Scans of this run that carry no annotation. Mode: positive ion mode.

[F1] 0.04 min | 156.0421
55.935 [4]; 72.938 [56]; 73.938 [3]; 74.097 [13]; 74.938 [2]; 90.948 [24]; 108.958 [5]; 113.964 [85]; 114.966 [4]; 115.964 [9]; 128.951 [2]; 130.063 [14]; 131.974 [55]; 132.959 [3]; 132.976 [7]; 133.975 [5]; 146.961 [3]; 156.042 [100]

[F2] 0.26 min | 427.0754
84.912 [9]; 98.976 [13]; 116.986 [6]; 143.002 [7]; 144.981 [6]; 158.996 [18]; 170.996 [25]; 177.007 [14]; 182.996 [11]; 189.007 [27]; 201.007 [39]; 219.018 [31]; 231.017 [6]; 237.028 [13]; 243.017 [26]; 261.028 [100]; 265.023 [12]; 273.028 [6]; 279.039 [47]; 291.038 [16]; 321.049 [27]; 427.075 [9]

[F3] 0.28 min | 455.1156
143.019 [2]; 155.019 [2]; 173.030 [4]; 185.029 [3]; 187.018 [2]; 190.023 [2]; 191.040 [2]; 203.040 [3]; 211.029 [3]; 219.017 [2]; 232.034 [5]; 241.039 [3]; 245.051 [24]; 246.052 [2]; 253.038 [2]; 262.044 [4]; 263.063 [2]; 275.061 [3]; 276.003 [2]; 305.071 [2]; 365.094 [3]; 455.116 [100]

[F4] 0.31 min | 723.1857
126.108 [3]; 163.831 [3]; 170.996 [7]; 177.007 [5]; 182.997 [3]; 189.007 [9]; 201.008 [17]; 219.018 [15]; 237.028 [5]; 240.023 [3]; 243.017 [14]; 261.028 [100]; 261.055 [6]; 262.031 [5]; 273.027 [7]; 279.038 [41]; 291.039 [15]; 321.049 [42]; 351.060 [10]; 381.070 [29]; 399.081 [25]; 441.091 [50]

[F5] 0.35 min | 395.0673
85.029 [8]; 119.019 [10]; 143.020 [8]; 145.035 [18]; 159.051 [14]; 161.030 [14]; 169.035 [52]; 171.050 [8]; 173.029 [13]; 181.034 [13]; 187.045 [89]; 189.024 [10]; 199.045 [25]; 213.024 [19]; 225.025 [9]; 231.035 [30]; 232.154 [12]; 243.034 [10]; 275.025 [100]; 287.025 [35]; 293.036 [34]; 335.045 [8]

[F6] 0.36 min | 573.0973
98.976 [17]; 143.002 [14]; 158.997 [22]; 161.012 [18]; 170.996 [33]; 177.007 [25]; 185.013 [12]; 189.007 [30]; 201.007 [44]; 203.023 [12]; 219.018 [41]; 223.012 [17]; 237.028 [20]; 243.017 [24]; 248.991 [12]; 261.028 [100]; 279.038 [52]; 291.002 [33]; 291.038 [17]; 309.011 [13]; 321.049 [33]; 393.036 [17]

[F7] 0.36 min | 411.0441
84.960 [10]; 98.976 [23]; 116.986 [20]; 143.001 [38]; 158.996 [16]; 161.012 [54]; 170.997 [10]; 177.007 [19]; 185.012 [19]; 186.991 [16]; 189.007 [10]; 203.023 [29]; 205.002 [43]; 223.012 [35]; 245.051 [45]; 247.012 [11]; 248.991 [44]; 267.002 [44]; 272.991 [15]; 291.002 [100]; 309.012 [35]; 321.012 [14]

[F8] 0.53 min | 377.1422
103.863 [6]; 146.184 [7]; 153.019 [34]; 336.058 [10]; 345.063 [9]; 377.142 [100]

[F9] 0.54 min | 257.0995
55.058 [4]; 98.061 [4]; 103.112 [4]; 111.958 [4]; 140.068 [13]; 153.018 [9]; 173.028 [8]; 235.010 [7]; 257.099 [100]

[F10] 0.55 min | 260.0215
56.978 [4]; 81.034 [13]; 90.948 [7]; 108.959 [5]; 113.964 [5]; 132.958 [16]; 144.958 [6]; 150.969 [9]; 153.018 [9]; 155.974 [7]; 170.973 [6]; 188.984 [17]; 218.995 [49]; 236.983 [8]; 237.006 [100]; 260.021 [21]

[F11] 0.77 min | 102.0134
55.055 [8]; 56.966 [11]; 59.050 [2]; 60.045 [3]; 60.987 [2]; 74.097 [4]; 78.998 [11]; 84.960 [21]; 85.029 [2]; 97.008 [100]

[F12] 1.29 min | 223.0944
85.023 [5]; 106.017 [4]; 156.995 [8]; 176.980 [10]; 177.090 [11]; 199.996 [12]; 205.084 [8]; 223.094 [100]

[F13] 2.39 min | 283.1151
64.951 [1]; 136.021 [1]; 136.827 [1]; 153.018 [1]; 174.205 [1]; 215.059 [2]; 239.800 [1]; 261.065 [2]; 265.141 [13]; 283.115 [100]

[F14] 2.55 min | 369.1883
157.190 [4]; 288.987 [6]; 351.180 [10]; 366.175 [6]; 369.189 [100]

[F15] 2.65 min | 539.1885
76.942 [1]; 175.037 [60]; 176.040 [3]; 257.230 [1]; 272.946 [1]; 415.234 [1]; 450.967 [1]; 452.790 [1]; 491.167 [2]; 539.188 [100]

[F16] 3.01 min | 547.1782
61.935 [4]; 66.900 [4]; 91.963 [5]; 127.018 [5]; 185.043 [5]; 205.047 [43]; 246.250 [5]; 263.929 [6]; 297.886 [5]; 299.306 [5]; 332.216 [5]; 341.377 [5]; 346.704 [4]; 367.100 [11]; 385.128 [15]; 547.178 [100]

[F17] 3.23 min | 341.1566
123.043 [3]; 137.060 [24]; 161.060 [3]; 175.076 [2]; 187.075 [5]; 217.087 [3]; 232.084 [3]; 263.107 [4]; 267.156 [17]; 291.102 [9]; 308.101 [3]; 311.129 [3]; 323.124 [4]; 341.158 [100]

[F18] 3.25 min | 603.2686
61.092 [3]; 110.140 [3]; 136.108 [3]; 227.059 [15]; 245.069 [80]; 245.758 [3]; 263.080 [67]; 264.085 [4]; 279.817 [4]; 415.163 [100]; 415.218 [7]; 416.168 [9]; 433.173 [3]; 457.450 [3]; 470.178 [4]

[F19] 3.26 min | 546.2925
55.055 [3]; 83.050 [3]; 140.068 [3]; 150.078 [7]; 174.077 [13]; 192.088 [7]; 205.157 [2]; 257.801 [2]; 284.187 [19]; 300.704 [2]; 302.197 [100]; 303.200 [9]; 428.232 [3]; 546.293 [22]

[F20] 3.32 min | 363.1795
109.102 [8]; 147.116 [10]; 153.956 [6]; 167.069 [9]; 209.117 [8]; 215.142 [7]; 257.154 [20]; 281.154 [15]; 299.164 [11]; 303.159 [14]; 317.175 [14]; 345.169 [22]; 363.177 [100]

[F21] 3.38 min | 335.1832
93.070 [4]; 106.991 [3]; 107.086 [3]; 109.101 [3]; 121.102 [3]; 147.080 [3]; 159.117 [4]; 179.107 [3]; 243.138 [3]; 253.191 [3]; 270.193 [6]; 271.169 [4]; 271.205 [5]; 289.179 [6]; 317.174 [8]; 317.208 [3]; 335.183 [100]

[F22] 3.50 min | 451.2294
70.066 [6]; 137.059 [10]; 137.945 [7]; 138.998 [6]; 253.073 [9]; 291.123 [8]; 297.064 [11]; 335.146 [8]; 357.257 [7]; 402.298 [9]; 451.230 [100]

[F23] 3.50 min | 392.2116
149.024 [14]; 160.838 [13]; 309.181 [13]; 373.199 [45]; 375.178 [23]; 392.212 [100]

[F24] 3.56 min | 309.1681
69.071 [19]; 79.055 [14]; 81.071 [31]; 93.070 [29]; 95.086 [24]; 97.065 [18]; 107.086 [21]; 111.044 [21]; 111.081 [13]; 119.086 [15]; 131.086 [16]; 133.101 [17]; 135.080 [15]; 137.096 [15]; 139.075 [24]; 147.043 [14]; 149.096 [17]; 207.138 [16]; 273.185 [22]; 277.086 [17]; 291.194 [39]; 309.167 [100]

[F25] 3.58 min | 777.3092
66.888 [5]; 136.046 [6]; 159.042 [100]; 175.036 [55]; 273.209 [7]; 296.299 [6]; 397.162 [13]; 413.157 [7]; 450.067 [7]; 553.905 [7]; 579.594 [8]

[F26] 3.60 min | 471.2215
186.946 [4]; 242.291 [4]; 322.294 [5]; 335.094 [22]; 471.220 [100]

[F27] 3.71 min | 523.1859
55.019 [3]; 100.919 [4]; 137.060 [17]; 141.169 [4]; 147.044 [7]; 161.059 [5]; 179.070 [26]; 217.778 [4]; 237.079 [6]; 242.273 [4]; 253.075 [5]; 255.089 [28]; 273.100 [12]; 281.069 [37]; 299.080 [100]; 300.084 [6]; 317.091 [85]; 322.096 [5]; 348.961 [4]; 353.740 [4]; 461.710 [4]; 523.183 [16]

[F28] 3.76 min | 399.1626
137.059 [8]; 137.096 [4]; 161.095 [3]; 165.827 [3]; 167.108 [3]; 171.167 [3]; 284.926 [3]; 291.330 [3]; 371.183 [3]; 399.161 [100]

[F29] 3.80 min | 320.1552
93.070 [10]; 95.086 [13]; 107.086 [22]; 109.102 [16]; 119.086 [11]; 121.101 [15]; 123.081 [12]; 131.086 [12]; 135.081 [14]; 149.096 [13]; 151.075 [19]; 157.101 [12]; 159.117 [9]; 171.117 [9]; 197.133 [10]; 255.174 [14]; 257.153 [11]; 273.184 [18]; 273.213 [16]; 275.164 [10]; 301.178 [12]; 320.155 [100]

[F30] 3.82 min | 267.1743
81.070 [11]; 85.065 [7]; 93.070 [8]; 95.086 [7]; 105.070 [9]; 119.086 [7]; 133.101 [10]; 167.086 [8]; 169.101 [9]; 171.080 [8]; 173.096 [10]; 183.116 [7]; 185.096 [9]; 197.096 [10]; 197.133 [17]; 207.116 [9]; 209.132 [17]; 211.112 [52]; 225.128 [28]; 239.143 [16]; 249.164 [15]; 267.178 [100]

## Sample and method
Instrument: Q Exactive
Study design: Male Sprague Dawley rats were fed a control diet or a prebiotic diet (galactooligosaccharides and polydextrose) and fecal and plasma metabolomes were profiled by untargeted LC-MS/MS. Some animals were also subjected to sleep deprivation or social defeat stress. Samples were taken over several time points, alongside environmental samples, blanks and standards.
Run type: blank
Method: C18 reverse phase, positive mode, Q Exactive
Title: ONR Primary - Stool and Plasma
Tags: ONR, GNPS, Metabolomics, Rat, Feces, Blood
